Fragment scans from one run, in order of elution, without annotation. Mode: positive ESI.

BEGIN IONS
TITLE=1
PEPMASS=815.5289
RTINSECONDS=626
148.995 2
184.076 4
307.268 2
377.264 9
399.248 2
461.250 3
631.572 2
687.629 2
688.622 23
689.621 8
690.625 3
815.528 100
END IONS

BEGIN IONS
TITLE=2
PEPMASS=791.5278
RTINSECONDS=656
190.902 1
282.280 1
300.293 1
314.282 1
337.274 1
511.287 4
512.280 2
535.291 10
536.299 4
603.528 1
615.499 4
616.503 2
666.636 7
667.640 4
668.647 1
788.843 1
789.552 4
791.528 100
END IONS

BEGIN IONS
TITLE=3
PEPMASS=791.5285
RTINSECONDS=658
282.277 2
284.811 1
300.289 2
507.282 2
511.289 7
512.294 2
535.290 11
536.298 2
603.526 2
604.550 1
615.501 4
616.496 2
666.637 12
667.644 6
789.553 4
791.528 100
END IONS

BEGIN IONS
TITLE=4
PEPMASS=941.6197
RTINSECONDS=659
307.262 1
314.281 1
659.370 3
660.361 1
685.378 2
771.490 1
779.575 1
941.618 100
END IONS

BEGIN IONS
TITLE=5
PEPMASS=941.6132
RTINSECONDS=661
313.273 2
339.291 1
340.307 1
578.517 1
659.313 1
659.370 4
660.359 2
685.385 1
771.494 1
941.618 100
END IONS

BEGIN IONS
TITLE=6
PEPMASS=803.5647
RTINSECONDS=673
339.290 2
521.260 2
521.311 8
522.327 3
523.320 7
637.482 7
638.470 4
746.490 2
803.565 100
END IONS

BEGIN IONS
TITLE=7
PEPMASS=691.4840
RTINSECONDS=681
148.998 50
167.007 3
284.115 4
565.478 2
583.480 6
584.491 2
691.483 100
END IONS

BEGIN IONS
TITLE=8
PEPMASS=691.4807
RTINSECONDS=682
148.997 80
167.009 5
284.115 7
583.485 6
584.477 3
691.482 100
END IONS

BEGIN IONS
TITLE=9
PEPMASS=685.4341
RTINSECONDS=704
685.437 100
END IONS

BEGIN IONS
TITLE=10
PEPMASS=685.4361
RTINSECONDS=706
685.436 100
END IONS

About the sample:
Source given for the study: food metagenome
Instrument: maXis
Preparation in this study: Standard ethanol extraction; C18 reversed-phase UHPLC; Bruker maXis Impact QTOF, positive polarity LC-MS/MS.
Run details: method: C18 RP-UHPLC, positive mode, maXis Impact; material: small red cherry tomato; extract: ethanol
Project: GFOP - Food - Plate20 fruit/veg
